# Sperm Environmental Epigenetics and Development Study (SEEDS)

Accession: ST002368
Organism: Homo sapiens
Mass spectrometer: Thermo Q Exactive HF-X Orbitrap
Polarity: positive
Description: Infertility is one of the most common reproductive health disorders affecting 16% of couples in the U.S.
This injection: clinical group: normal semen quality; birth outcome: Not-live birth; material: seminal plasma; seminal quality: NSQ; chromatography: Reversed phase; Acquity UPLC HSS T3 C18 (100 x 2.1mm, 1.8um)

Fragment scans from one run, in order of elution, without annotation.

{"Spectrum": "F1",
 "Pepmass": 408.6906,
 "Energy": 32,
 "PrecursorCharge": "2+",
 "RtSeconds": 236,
 "peak_list": {"70.029": 12,"70.065": 50,"72.081": 17,"82.065": 8,"84.045": 27,"84.081": 56,"86.097": 31,"87.056": 7,"88.039": 25,"101.071": 17,"102.055": 18,"110.072": 62,"114.056": 11,"116.071": 20,"128.072": 12,"129.102": 100,"155.119": 12,"156.077": 7,"183.114": 13,"187.145": 17,"201.126": 15,"225.087": 8,"239.152": 10,"240.136": 20,"243.096": 27,"262.141": 17,"271.093": 24,"328.114": 19,"363.167": 15,"372.195": 7,"373.175": 13,"390.211": 8,"399.193": 9,"408.692": 35,"468.588": 18,"546.286": 11}}

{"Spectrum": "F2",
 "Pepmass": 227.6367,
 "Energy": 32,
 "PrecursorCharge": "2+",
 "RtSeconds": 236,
 "peak_list": {"55.935": 2,"56.050": 11,"70.065": 21,"84.045": 41,"84.081": 7,"86.096": 7,"116.071": 100,"117.074": 6,"129.102": 11,"144.998": 7,"168.926": 3,"181.097": 16,"183.912": 23,"185.928": 3,"186.936": 2,"192.981": 3,"201.923": 8,"203.940": 5,"209.092": 11,"210.992": 4,"213.922": 6,"229.916": 2,"230.002": 4,"240.134": 5,"371.229": 2}}

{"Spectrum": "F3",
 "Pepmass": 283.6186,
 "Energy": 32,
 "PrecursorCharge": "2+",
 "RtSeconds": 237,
 "peak_list": {"74.060": 8,"84.044": 6,"84.081": 8,"86.097": 9,"110.072": 6,"193.072": 100,"193.111": 8,"194.077": 9,"205.074": 10,"206.081": 6,"213.586": 12,"214.083": 5,"217.071": 5,"221.600": 10,"222.591": 10,"235.598": 5,"236.590": 8,"244.604": 14,"245.101": 7,"245.592": 19,"247.084": 18,"258.602": 5,"265.043": 8,"265.095": 24,"266.113": 10,"267.003": 8,"267.607": 20,"268.106": 8,"268.924": 6,"268.982": 14,"269.981": 6,"286.008": 20,"301.060": 52,"302.061": 13,"320.077": 6,"415.147": 6}}

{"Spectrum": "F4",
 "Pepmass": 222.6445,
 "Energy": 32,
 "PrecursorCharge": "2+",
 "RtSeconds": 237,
 "peak_list": {"120.081": 16,"207.032": 15,"209.011": 5,"225.043": 100,"227.022": 9}}

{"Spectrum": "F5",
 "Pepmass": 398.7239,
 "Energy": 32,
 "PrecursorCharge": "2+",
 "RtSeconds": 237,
 "peak_list": {"70.029": 8,"70.066": 7,"83.060": 6,"84.044": 6,"84.081": 42,"86.096": 66,"87.055": 13,"88.039": 30,"110.071": 100,"129.102": 47,"138.090": 6,"141.101": 10,"156.078": 45,"156.103": 10,"158.093": 17,"183.113": 14,"186.087": 12,"201.123": 99,"202.126": 10,"229.118": 9,"240.134": 5,"249.100": 9,"251.149": 7,"355.533": 6,"389.715": 8,"393.232": 7,"416.912": 9,"417.243": 11,"449.250": 15,"449.584": 10,"454.924": 33,"455.260": 24,"455.589": 5,"532.793": 7,"589.355": 6,"602.090": 5}}

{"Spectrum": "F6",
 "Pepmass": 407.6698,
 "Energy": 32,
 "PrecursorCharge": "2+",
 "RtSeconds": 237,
 "peak_list": {"60.045": 8,"70.029": 21,"70.065": 100,"72.081": 44,"73.956": 6,"84.044": 24,"84.081": 18,"87.055": 7,"88.039": 34,"101.072": 7,"102.054": 14,"110.072": 18,"112.087": 10,"116.071": 66,"127.695": 5,"129.102": 47,"130.049": 6,"140.035": 16,"157.061": 14,"173.057": 10,"185.055": 7,"187.108": 8,"196.060": 14,"226.122": 13,"255.108": 9,"272.131": 11,"320.122": 10,"328.647": 6,"355.640": 13,"376.634": 6,"386.215": 14,"390.214": 12,"454.407": 7,"477.242": 21,"501.245": 26,"576.312": 10}}

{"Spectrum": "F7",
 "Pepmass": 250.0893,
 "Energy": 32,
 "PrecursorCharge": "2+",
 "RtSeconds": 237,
 "peak_list": {"57.021": 9,"62.515": 9,"62.523": 10,"73.039": 6,"84.081": 11,"86.096": 24,"88.039": 6,"91.054": 15,"102.510": 7,"107.048": 6,"119.073": 7,"120.080": 8,"131.049": 9,"133.105": 7,"158.096": 16,"168.081": 8,"186.062": 7,"186.092": 57,"202.127": 7,"204.101": 100,"215.098": 10,"232.067": 43,"232.100": 22,"235.954": 7,"284.068": 7,"294.048": 8,"312.064": 13}}

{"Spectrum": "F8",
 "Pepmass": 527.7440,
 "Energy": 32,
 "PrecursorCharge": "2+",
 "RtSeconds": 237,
 "peak_list": {"84.044": 15,"84.081": 8,"86.097": 50,"101.071": 14,"105.066": 6,"110.071": 84,"129.102": 6,"156.077": 10,"157.098": 14,"181.060": 5,"183.150": 9,"185.093": 9,"187.145": 13,"211.144": 9,"216.097": 11,"221.104": 5,"225.098": 11,"240.099": 6,"243.110": 17,"258.111": 6,"295.142": 6,"354.143": 6,"390.209": 16,"462.193": 10,"471.201": 83,"471.703": 34,"475.220": 6,"484.208": 13,"505.260": 8,"518.737": 10,"519.237": 8,"527.744": 100,"629.257": 9,"844.344": 23,"845.343": 7,"941.380": 12}}

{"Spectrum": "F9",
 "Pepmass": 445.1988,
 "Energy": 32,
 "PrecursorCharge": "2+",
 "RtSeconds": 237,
 "peak_list": {"70.065": 40,"72.081": 18,"79.213": 13,"84.044": 26,"84.081": 45,"86.096": 38,"88.040": 20,"100.038": 17,"110.072": 100,"129.102": 41,"201.125": 31,"262.129": 19,"302.788": 14,"411.159": 16,"421.686": 17,"500.274": 18,"679.574": 17}}

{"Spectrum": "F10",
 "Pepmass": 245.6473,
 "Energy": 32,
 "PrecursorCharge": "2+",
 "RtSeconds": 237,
 "peak_list": {"56.050": 26,"74.060": 66,"80.321": 10,"84.045": 50,"84.081": 25,"86.096": 19,"110.469": 9,"129.103": 100,"145.431": 9,"222.124": 17,"240.132": 53,"241.128": 10,"258.144": 11,"260.196": 15,"371.228": 13,"389.236": 19}}

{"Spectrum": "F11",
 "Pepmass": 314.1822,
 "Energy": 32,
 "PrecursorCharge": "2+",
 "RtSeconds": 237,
 "peak_list": {"70.065": 40,"84.044": 16,"84.081": 15,"86.097": 28,"110.071": 50,"116.070": 18,"166.098": 12,"209.173": 9,"225.632": 13,"248.636": 43,"249.136": 12,"249.662": 10,"282.053": 26,"282.424": 8,"283.050": 8,"298.045": 10,"300.063": 100,"301.058": 21,"305.177": 91,"305.679": 24,"314.186": 51}}

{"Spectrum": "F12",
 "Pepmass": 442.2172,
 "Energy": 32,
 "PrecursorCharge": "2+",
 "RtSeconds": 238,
 "peak_list": {"67.589": 6,"70.065": 14,"72.081": 45,"84.045": 18,"84.081": 48,"86.096": 15,"88.038": 8,"101.071": 6,"110.072": 69,"129.102": 45,"130.085": 8,"136.077": 15,"156.077": 38,"187.108": 13,"201.126": 9,"335.170": 59,"335.677": 24,"407.024": 10,"424.030": 17,"434.728": 8,"442.217": 100,"450.736": 30}}

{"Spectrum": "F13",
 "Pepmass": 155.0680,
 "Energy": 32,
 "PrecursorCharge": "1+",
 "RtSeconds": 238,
 "peak_list": {"60.939": 4,"67.055": 5,"80.945": 4,"80.993": 5,"90.904": 34,"90.948": 6,"93.936": 11,"94.944": 4,"95.008": 18,"99.004": 5,"106.944": 29,"108.959": 25,"109.063": 4,"110.072": 11,"113.019": 100,"122.929": 31,"123.003": 22,"127.035": 4,"127.087": 6,"140.941": 14,"141.014": 55,"155.070": 24}}

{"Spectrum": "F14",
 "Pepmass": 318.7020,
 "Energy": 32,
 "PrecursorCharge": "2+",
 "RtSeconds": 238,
 "peak_list": {"84.081": 36,"85.064": 2,"110.072": 12,"130.087": 8,"156.077": 8,"222.148": 2,"238.155": 2,"247.180": 2,"255.177": 3,"256.186": 6,"256.687": 2,"264.184": 7,"264.686": 3,"265.190": 7,"265.694": 3,"273.188": 10,"273.690": 3,"277.687": 2,"278.182": 6,"278.683": 2,"286.692": 5,"287.186": 23,"287.688": 9,"295.699": 7,"296.194": 12,"296.696": 4,"309.696": 7,"310.193": 2,"318.702": 100,"334.237": 5,"352.249": 13,"353.251": 2,"436.303": 2,"461.312": 2,"481.329": 5,"507.324": 4}}

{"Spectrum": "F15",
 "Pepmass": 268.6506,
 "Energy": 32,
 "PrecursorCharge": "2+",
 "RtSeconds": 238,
 "peak_list": {"70.065": 9,"84.044": 10,"86.097": 98,"91.053": 12,"110.071": 55,"112.086": 11,"112.111": 7,"120.080": 7,"131.049": 6,"132.102": 25,"154.059": 5,"154.083": 9,"156.027": 50,"158.094": 9,"180.591": 5,"186.091": 32,"189.106": 69,"189.606": 6,"203.104": 33,"203.604": 5,"204.102": 28,"222.110": 12,"225.133": 6,"232.096": 53,"233.099": 6,"240.143": 13,"250.104": 15,"251.106": 5,"252.146": 7,"253.874": 7,"259.638": 5,"259.695": 6,"268.651": 100,"286.147": 7,"405.202": 28,"406.193": 6}}

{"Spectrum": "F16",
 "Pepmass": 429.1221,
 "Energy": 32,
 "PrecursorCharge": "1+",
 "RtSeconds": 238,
 "peak_list": {"217.050": 1,"235.061": 1,"393.101": 2,"411.111": 5,"429.122": 100}}

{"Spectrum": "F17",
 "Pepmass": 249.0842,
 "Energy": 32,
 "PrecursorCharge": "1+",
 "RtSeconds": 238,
 "peak_list": {"86.096": 20,"213.055": 15,"231.066": 100,"234.956": 13}}

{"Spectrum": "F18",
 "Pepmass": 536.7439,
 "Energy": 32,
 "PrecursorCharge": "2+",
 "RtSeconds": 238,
 "peak_list": {"84.044": 3,"84.080": 7,"110.072": 65,"111.074": 3,"112.087": 3,"115.087": 3,"129.102": 7,"130.065": 3,"147.113": 3,"156.076": 3,"175.121": 5,"185.056": 4,"225.095": 3,"253.093": 9,"268.140": 3,"350.111": 5,"357.670": 7,"368.120": 8,"404.254": 3,"421.716": 17,"422.221": 6,"462.245": 7,"463.692": 4,"472.697": 7,"473.201": 4,"479.230": 4,"479.733": 3,"483.151": 6,"518.720": 3,"527.740": 9,"528.236": 9,"536.745": 100,"577.279": 8,"590.342": 11,"705.353": 9,"706.363": 3}}

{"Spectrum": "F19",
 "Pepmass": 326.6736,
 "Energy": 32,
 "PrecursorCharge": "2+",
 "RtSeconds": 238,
 "peak_list": {"56.050": 22,"63.913": 10,"70.065": 54,"74.060": 100,"80.814": 11,"84.045": 79,"84.081": 35,"86.096": 24,"98.984": 25,"102.055": 19,"110.072": 47,"121.029": 13,"129.101": 13,"132.103": 15,"136.062": 16,"140.071": 15,"174.992": 15,"185.094": 17,"187.110": 16,"203.104": 55,"210.114": 37,"231.098": 19,"255.135": 19,"281.021": 45,"308.663": 28,"309.015": 20,"309.163": 16,"317.668": 85,"318.170": 20,"326.674": 17,"404.240": 22,"500.200": 14}}

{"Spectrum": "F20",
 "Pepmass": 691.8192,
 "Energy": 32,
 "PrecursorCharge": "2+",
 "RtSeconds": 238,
 "peak_list": {"101.071": 6,"105.066": 4,"110.072": 11,"129.102": 10,"133.061": 3,"157.097": 6,"167.081": 2,"181.061": 2,"185.091": 4,"216.098": 4,"221.105": 2,"225.098": 3,"239.151": 2,"240.098": 2,"241.084": 2,"249.098": 2,"258.109": 3,"267.109": 2,"295.142": 3,"313.151": 2,"332.197": 3,"442.197": 2,"547.284": 3,"590.273": 6,"590.779": 4,"616.789": 3,"617.274": 2,"625.790": 12,"626.292": 5,"674.315": 2,"682.821": 5,"683.305": 17,"683.794": 5,"684.344": 3,"691.819": 100,"836.349": 2}}

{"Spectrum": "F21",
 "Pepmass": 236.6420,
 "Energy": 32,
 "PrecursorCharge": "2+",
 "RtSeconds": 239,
 "peak_list": {"56.050": 11,"59.266": 4,"59.273": 5,"73.047": 10,"84.045": 18,"84.080": 7,"86.096": 4,"89.042": 5,"91.057": 4,"107.052": 9,"129.102": 24,"132.988": 4,"156.962": 5,"174.976": 16,"188.971": 10,"192.965": 13,"194.979": 6,"204.964": 15,"206.983": 16,"207.032": 8,"207.071": 27,"212.988": 10,"218.980": 8,"222.977": 30,"223.064": 100,"223.114": 4,"225.080": 6,"240.134": 8,"255.090": 6}}

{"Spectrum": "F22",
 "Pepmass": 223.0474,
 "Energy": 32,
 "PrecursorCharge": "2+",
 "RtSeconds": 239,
 "peak_list": {"125.972": 3,"134.977": 6,"143.982": 4,"156.000": 3,"159.047": 5,"162.990": 2,"184.014": 4,"196.031": 5,"205.036": 16,"205.537": 3,"207.032": 25,"209.012": 6,"214.042": 10,"225.043": 100,"227.022": 7,"233.015": 3,"251.025": 3}}

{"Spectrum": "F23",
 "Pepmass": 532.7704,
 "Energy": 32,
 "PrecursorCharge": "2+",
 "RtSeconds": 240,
 "peak_list": {"74.060": 8,"84.045": 8,"84.081": 9,"86.097": 12,"101.071": 22,"102.055": 6,"105.066": 8,"110.071": 22,"129.067": 5,"129.102": 15,"133.062": 8,"142.123": 9,"147.077": 5,"157.099": 9,"185.093": 6,"187.144": 100,"188.148": 8,"215.139": 17,"216.099": 7,"455.875": 6,"461.548": 66,"461.880": 36,"462.211": 12,"476.228": 15,"476.732": 5,"532.772": 65,"590.270": 7,"625.793": 9,"626.293": 5,"643.290": 6,"643.794": 6,"683.294": 9,"683.810": 6,"691.824": 43,"692.315": 29,"692.826": 4}}

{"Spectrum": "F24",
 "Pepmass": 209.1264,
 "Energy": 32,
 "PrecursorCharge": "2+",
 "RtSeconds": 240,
 "peak_list": {"69.070": 27,"70.065": 100,"72.938": 6,"84.044": 64,"84.960": 8,"86.097": 24,"98.061": 6,"108.479": 6,"112.087": 11,"121.068": 11,"130.051": 20,"130.981": 6,"132.053": 7,"133.585": 12,"144.960": 13,"154.608": 61,"155.110": 12,"158.974": 14,"162.970": 12,"174.974": 7,"176.983": 41,"177.610": 55,"178.113": 8,"181.097": 98,"200.614": 10,"227.025": 19,"229.001": 10,"240.145": 36,"266.161": 38,"286.153": 9,"288.206": 21}}

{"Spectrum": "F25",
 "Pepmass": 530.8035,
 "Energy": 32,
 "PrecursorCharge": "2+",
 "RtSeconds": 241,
 "peak_list": {"74.060": 3,"84.045": 3,"84.081": 32,"86.096": 3,"101.071": 3,"129.102": 100,"130.050": 6,"130.106": 4,"140.071": 6,"147.076": 9,"168.065": 3,"171.113": 3,"185.165": 3,"186.124": 19,"197.165": 3,"203.103": 11,"213.160": 3,"217.081": 3,"231.098": 6,"234.108": 9,"240.134": 5,"257.161": 6,"344.194": 3,"356.229": 2,"359.192": 3,"362.203": 3,"415.758": 8,"416.260": 3,"419.225": 6,"454.264": 3,"472.275": 8,"490.262": 10,"530.804": 46,"571.343": 3,"589.331": 9,"702.416": 5}}

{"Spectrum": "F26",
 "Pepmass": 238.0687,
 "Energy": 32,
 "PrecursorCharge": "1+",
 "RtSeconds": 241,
 "peak_list": {"73.047": 6,"96.995": 3,"107.051": 3,"119.073": 4,"123.006": 3,"131.049": 4,"141.016": 6,"146.097": 46,"164.107": 3,"192.064": 5,"192.102": 100,"193.963": 3,"205.963": 4,"208.068": 11,"223.978": 5,"224.064": 57,"225.046": 4,"226.080": 5}}

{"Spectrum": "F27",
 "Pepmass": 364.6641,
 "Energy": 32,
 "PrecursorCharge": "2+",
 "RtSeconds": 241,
 "peak_list": {"55.950": 11,"70.064": 12,"75.430": 15,"84.044": 63,"84.081": 19,"86.096": 32,"88.040": 21,"101.071": 18,"102.054": 18,"106.051": 13,"110.072": 72,"120.080": 17,"129.103": 12,"130.050": 100,"139.030": 11,"147.077": 40,"225.468": 13,"262.551": 12,"350.114": 24,"368.118": 42,"481.206": 13}}

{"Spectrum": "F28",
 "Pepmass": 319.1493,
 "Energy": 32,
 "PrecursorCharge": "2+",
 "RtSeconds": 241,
 "peak_list": {"84.081": 23,"86.096": 100,"87.100": 37,"90.055": 9,"110.071": 40,"156.077": 21,"159.076": 17,"160.080": 15,"186.503": 6,"197.855": 5,"202.878": 7,"205.082": 69,"206.084": 80,"218.871": 9,"220.885": 11,"229.119": 11,"230.120": 26,"247.181": 7,"253.176": 16,"256.186": 29,"256.688": 6,"265.191": 40,"265.689": 8,"287.184": 10,"287.695": 7,"296.708": 41,"297.209": 16,"334.229": 7,"352.245": 17,"437.341": 9,"507.333": 7,"515.249": 6}}

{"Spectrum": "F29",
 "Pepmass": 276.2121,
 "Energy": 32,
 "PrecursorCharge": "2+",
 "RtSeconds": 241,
 "peak_list": {"60.081": 13,"73.065": 9,"81.070": 35,"84.044": 10,"84.081": 22,"84.960": 8,"85.029": 100,"86.097": 10,"98.096": 8,"99.080": 26,"112.113": 36,"120.503": 8,"129.103": 15,"129.139": 12,"145.050": 42,"201.449": 8,"218.169": 15,"218.868": 15,"258.136": 8,"258.696": 10,"259.146": 11,"267.205": 9,"267.697": 19,"435.327": 12}}

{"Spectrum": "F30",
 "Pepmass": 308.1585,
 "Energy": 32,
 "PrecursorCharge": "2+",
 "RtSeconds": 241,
 "peak_list": {"55.055": 9,"56.050": 14,"72.081": 89,"74.060": 73,"84.044": 49,"84.081": 34,"86.096": 100,"98.097": 45,"101.071": 7,"102.055": 12,"110.072": 26,"110.097": 26,"112.076": 9,"129.103": 26,"131.118": 10,"140.071": 20,"155.117": 34,"168.066": 14,"180.115": 11,"185.092": 11,"203.103": 50,"209.164": 91,"210.169": 14,"231.098": 17,"235.653": 11,"242.642": 23,"258.156": 7,"272.182": 7,"276.184": 9,"285.184": 42,"285.688": 17,"339.276": 13,"383.230": 9,"384.297": 12,"484.276": 14,"498.289": 13}}

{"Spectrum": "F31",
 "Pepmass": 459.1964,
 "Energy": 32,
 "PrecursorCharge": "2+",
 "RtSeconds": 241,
 "peak_list": {"72.081": 22,"81.359": 13,"84.045": 20,"84.081": 85,"84.673": 12,"101.072": 17,"102.055": 16,"110.071": 29,"128.070": 16,"129.102": 100,"185.092": 17,"229.082": 20,"423.242": 18,"424.033": 26}}

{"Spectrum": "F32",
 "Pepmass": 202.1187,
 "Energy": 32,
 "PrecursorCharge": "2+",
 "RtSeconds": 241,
 "peak_list": {"82.777": 30,"86.097": 50,"140.071": 51,"142.603": 31,"156.102": 74,"156.140": 44,"160.015": 43,"173.983": 42,"188.999": 100,"321.453": 28,"362.076": 38}}

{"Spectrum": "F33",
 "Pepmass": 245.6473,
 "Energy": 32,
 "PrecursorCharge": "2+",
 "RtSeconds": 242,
 "peak_list": {"56.050": 14,"74.060": 35,"84.044": 30,"84.081": 27,"86.096": 10,"101.071": 6,"113.035": 4,"129.066": 5,"129.102": 100,"130.050": 6,"130.106": 6,"147.077": 10,"147.113": 3,"171.112": 3,"183.912": 11,"186.124": 32,"199.943": 3,"203.103": 5,"213.960": 3,"216.098": 4,"217.083": 10,"217.954": 4,"222.124": 6,"234.108": 25,"240.135": 27,"245.646": 4,"255.143": 5,"258.149": 3,"260.198": 7,"273.157": 7,"362.203": 4,"371.232": 9,"389.240": 8,"401.212": 3,"419.225": 32,"420.227": 6}}

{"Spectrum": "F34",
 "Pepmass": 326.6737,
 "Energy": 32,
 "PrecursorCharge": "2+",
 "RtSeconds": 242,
 "peak_list": {"54.706": 18,"56.050": 23,"70.065": 31,"74.060": 100,"74.392": 19,"84.045": 75,"84.081": 78,"86.096": 52,"98.984": 48,"110.071": 30,"110.282": 17,"129.067": 21,"129.102": 51,"159.372": 16,"180.114": 41,"203.102": 51,"241.154": 33,"308.169": 43,"308.663": 22,"317.667": 74,"338.204": 28,"467.249": 17}}

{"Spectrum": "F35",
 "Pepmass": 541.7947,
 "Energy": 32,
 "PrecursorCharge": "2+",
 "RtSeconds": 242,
 "peak_list": {"84.044": 3,"84.081": 11,"101.071": 3,"102.055": 2,"110.072": 2,"129.102": 29,"130.050": 3,"140.070": 5,"147.077": 3,"168.066": 3,"185.094": 2,"201.125": 2,"203.103": 8,"231.098": 3,"240.134": 3,"378.209": 2,"426.749": 6,"427.254": 2,"472.274": 2,"483.254": 2,"491.286": 4,"508.324": 2,"509.307": 2,"512.244": 5,"519.783": 2,"532.788": 2,"533.282": 3,"541.795": 100,"596.341": 2,"611.314": 9,"612.306": 2,"619.381": 2,"724.401": 13,"725.404": 3,"852.494": 7,"853.491": 2}}

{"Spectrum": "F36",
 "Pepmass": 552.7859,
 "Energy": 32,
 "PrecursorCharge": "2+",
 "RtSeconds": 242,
 "peak_list": {"84.044": 1,"84.081": 2,"123.053": 1,"129.066": 3,"129.102": 2,"130.051": 1,"138.184": 1,"147.078": 2,"169.058": 1,"234.109": 2,"253.080": 1,"437.739": 1,"488.757": 3,"489.258": 1,"508.329": 2,"509.307": 1,"520.770": 1,"521.267": 1,"530.276": 2,"530.769": 4,"531.267": 1,"543.769": 2,"544.273": 5,"544.776": 2,"552.786": 100,"619.387": 2,"694.390": 1,"724.421": 1,"849.482": 1,"852.489": 2,"853.453": 1,"954.524": 2,"1038.548": 1,"1065.553": 1,"1082.588": 6,"1083.578": 3}}

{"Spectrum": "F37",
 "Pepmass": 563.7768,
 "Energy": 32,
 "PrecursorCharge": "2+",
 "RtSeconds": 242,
 "peak_list": {"140.931": 1,"191.041": 6,"253.079": 1,"376.156": 1,"433.729": 1,"448.730": 3,"449.234": 1,"508.324": 1,"513.263": 1,"526.758": 3,"527.262": 1,"532.756": 1,"540.268": 1,"541.763": 6,"542.263": 3,"548.770": 7,"549.274": 3,"554.769": 2,"555.276": 1,"563.777": 100,"596.306": 1,"641.332": 1,"648.420": 1,"716.372": 1,"844.458": 1,"874.489": 1,"1030.508": 1,"1060.522": 1,"1074.559": 1,"1075.542": 1,"1104.562": 2,"1105.570": 1}}

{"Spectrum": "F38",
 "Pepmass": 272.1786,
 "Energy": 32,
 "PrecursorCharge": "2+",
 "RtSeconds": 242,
 "peak_list": {"56.050": 31,"72.081": 49,"74.060": 100,"84.045": 65,"84.081": 32,"86.097": 54,"102.055": 8,"129.102": 84,"138.128": 22,"140.071": 11,"155.155": 7,"168.064": 7,"183.149": 17,"185.092": 12,"197.164": 7,"203.103": 28,"222.123": 7,"222.644": 9,"231.098": 9,"232.646": 8,"240.134": 25,"249.668": 13,"258.144": 8,"263.175": 8,"272.180": 20,"294.181": 11,"295.166": 18,"312.192": 12,"313.260": 28,"353.215": 9,"371.230": 17,"424.296": 9,"425.283": 7,"442.302": 25,"443.304": 6,"472.275": 6}}

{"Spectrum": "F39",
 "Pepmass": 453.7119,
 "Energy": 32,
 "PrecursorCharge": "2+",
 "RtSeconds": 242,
 "peak_list": {"72.081": 8,"74.060": 4,"84.045": 28,"84.081": 7,"86.096": 5,"101.071": 14,"102.055": 13,"110.072": 8,"129.066": 18,"129.101": 9,"130.050": 58,"145.061": 3,"147.077": 100,"148.080": 3,"171.076": 5,"185.093": 3,"195.077": 3,"201.086": 4,"201.124": 7,"203.104": 5,"207.150": 10,"212.104": 6,"216.097": 3,"218.114": 10,"224.178": 9,"240.097": 15,"258.110": 6,"335.208": 3,"341.138": 7,"362.167": 7,"392.159": 6,"410.167": 5,"428.182": 4,"436.260": 4,"509.237": 4,"671.304": 3}}

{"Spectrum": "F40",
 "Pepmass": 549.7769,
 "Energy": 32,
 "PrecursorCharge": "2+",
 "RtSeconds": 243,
 "peak_list": {"84.045": 3,"84.081": 7,"86.096": 10,"110.071": 21,"129.102": 10,"141.102": 3,"156.077": 3,"201.124": 26,"229.119": 3,"254.134": 3,"262.647": 5,"318.180": 7,"318.675": 3,"355.683": 3,"411.217": 7,"426.221": 3,"433.229": 6,"434.733": 4,"474.590": 6,"485.748": 6,"486.250": 2,"493.281": 3,"512.284": 5,"519.256": 3,"527.270": 3,"527.765": 8,"528.267": 4,"540.774": 6,"541.265": 10,"541.767": 3,"544.628": 5,"549.778": 100,"561.808": 4,"618.355": 4,"653.869": 3,"711.385": 20}}
